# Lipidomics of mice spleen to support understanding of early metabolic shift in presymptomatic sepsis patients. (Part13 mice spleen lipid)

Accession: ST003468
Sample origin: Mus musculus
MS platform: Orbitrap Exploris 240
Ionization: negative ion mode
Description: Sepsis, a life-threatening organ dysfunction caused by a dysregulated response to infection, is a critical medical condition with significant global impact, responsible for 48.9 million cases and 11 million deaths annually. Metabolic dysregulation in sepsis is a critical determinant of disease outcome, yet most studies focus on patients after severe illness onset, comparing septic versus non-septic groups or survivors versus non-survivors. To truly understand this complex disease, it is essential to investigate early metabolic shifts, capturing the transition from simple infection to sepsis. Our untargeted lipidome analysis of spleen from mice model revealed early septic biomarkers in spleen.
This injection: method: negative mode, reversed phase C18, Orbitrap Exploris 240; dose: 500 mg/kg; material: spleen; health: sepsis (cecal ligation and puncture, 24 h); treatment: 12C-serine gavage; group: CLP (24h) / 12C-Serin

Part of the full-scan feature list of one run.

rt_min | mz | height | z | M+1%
6.59 | 508.875 | 2.3e5 | - | -
6.60 | 592.193 | 5.3e5 | - | -
6.60 | 553.232 | 2.9e5 | - | -
6.60 | 879.213 | 2.4e5 | - | -
6.60 | 294.885 | 1.9e5 | - | -
6.60 | 808.533 | 1.8e5 | - | -
6.61 | 590.197 | 4.2e5 | 1 | 55
6.61 | 555.229 | 2.8e5 | - | -
6.61 | 228.846 | 1.9e5 | - | -
6.62 | 225.897 | 4.8e5 | - | -
6.62 | 217.866 | 4.6e5 | - | -
6.62 | 229.920 | 3.8e5 | - | -
6.62 | 231.932 | 2.7e5 | - | -
6.62 | 227.894 | 2.2e5 | - | -
6.63 | 569.195 | 7.2e5 | 1 | 38
6.63 | 803.104 | 3.7e5 | 1 | 69
6.63 | 544.194 | 3.7e5 | 1 | 44
6.63 | 231.917 | 2.4e5 | - | -
6.63 | 897.152 | 2.3e5 | - | -
6.63 | 624.205 | 1.8e5 | - | -
6.63 | 250.847 | 1.3e5 | - | -
6.63 | 252.927 | 1.2e5 | - | -
6.65 | 215.868 | 6.2e5 | - | -
6.65 | 311.169 | 6.2e5 | 1 | 24
6.65 | 239.949 | 4.8e5 | - | -
6.65 | 599.228 | 3.6e5 | - | -
6.65 | 339.199 | 3.2e5 | 1 | 21
6.65 | 486.280 | 3.0e5 | 1 | 41
6.65 | 514.275 | 2.5e5 | 1 | 43
6.65 | 554.221 | 2.4e5 | - | -
6.65 | 378.918 | 2.2e5 | - | -
6.65 | 485.273 | 2.1e5 | - | -
6.65 | 248.849 | 2.1e5 | - | -
6.65 | 604.220 | 1.7e5 | - | -
6.65 | 502.859 | 1.6e5 | - | -
6.65 | 226.966 | 1.3e5 | - | -
6.65 | 531.273 | 1.3e5 | - | -
6.65 | 504.247 | 1.0e5 | - | -
6.66 | 610.254 | 6.4e5 | 1 | 39
6.66 | 590.333 | 5.6e5 | - | -
6.66 | 242.943 | 5.5e5 | - | -
6.66 | 560.211 | 3.3e5 | 1 | 26
6.66 | 931.678 | 2.6e5 | 1 | 59
6.66 | 297.153 | 2.6e5 | 1 | 16
6.66 | 530.270 | 2.1e5 | - | -
6.66 | 575.357 | 1.9e5 | 1 | 43
6.66 | 246.852 | 1.7e5 | - | -
6.66 | 343.994 | 1.7e5 | - | -
6.66 | 265.148 | 1.6e5 | - | -
6.66 | 241.946 | 1.6e5 | - | -
6.66 | 239.903 | 1.6e5 | - | -
6.66 | 609.258 | 1.5e5 | - | -
6.66 | 576.863 | 1.2e5 | - | -
6.66 | 940.575 | 1.1e5 | 1 | 86
6.66 | 598.229 | 9.8e4 | - | -
6.67 | 421.226 | 7.3e5 | 1 | 26
6.67 | 531.350 | 5.7e5 | 1 | 30
6.67 | 325.184 | 5.5e5 | - | -
6.67 | 545.346 | 3.8e5 | 1 | 37
6.67 | 248.960 | 3.1e5 | - | -
6.67 | 563.334 | 2.5e5 | 1 | 32
6.67 | 310.931 | 2.3e5 | - | -
6.67 | 887.671 | 2.1e5 | 1 | 67
6.67 | 530.353 | 1.9e5 | - | -
6.67 | 953.122 | 1.7e5 | 1 | 75
6.67 | 277.184 | 1.2e5 | - | -
6.67 | 519.327 | 1.2e5 | - | -
6.67 | 620.282 | 1.0e5 | - | -
6.67 | 624.305 | 9.7e4 | - | -
6.67 | 293.178 | 9.3e4 | - | -
6.68 | 877.214 | 2.7e5 | 1 | 80
6.68 | 544.350 | 2.0e5 | - | -
6.68 | 597.304 | 1.8e5 | 1 | 42
6.68 | 877.126 | 1.0e5 | 1 | 85
6.69 | 738.541 | 1.7e5 | - | -
6.69 | 739.538 | 1.6e5 | - | -
6.72 | 737.537 | 4.2e5 | - | -
6.72 | 892.488 | 2.0e5 | 1 | 73
6.72 | 764.555 | 1.8e5 | 1 | 38
6.72 | 885.549 | 1.4e5 | - | -
6.72 | 832.537 | 9.4e4 | 1 | 34
6.73 | 491.359 | 1.9e5 | 1 | 38
6.73 | 960.475 | 1.1e5 | - | -
6.74 | 939.161 | 6.1e5 | 1 | 86
6.74 | 877.523 | 5.7e5 | 1 | 58
6.74 | 945.510 | 3.5e5 | 1 | 48
6.74 | 799.526 | 2.1e5 | 1 | 50
6.74 | 1013.496 | 1.4e5 | 1 | 69
6.74 | 961.481 | 1.2e5 | 1 | 60
6.74 | 863.535 | 1.1e5 | 1 | 46
6.75 | 817.157 | 7.3e5 | 1 | 81
6.75 | 727.108 | 4.4e5 | 1 | 63
6.75 | 883.539 | 3.0e5 | 1 | 46
6.75 | 805.524 | 1.8e5 | 1 | 40
6.75 | 831.527 | 1.1e5 | - | -
6.75 | 1075.467 | 1.1e5 | 1 | 61
6.75 | 1450.133 | 1.0e5 | 1 | 75
6.75 | 861.546 | 1.0e5 | 1 | 58
6.75 | 1007.479 | 9.9e4 | 1 | 68
6.78 | 962.080 | 2.2e5 | 1 | 76
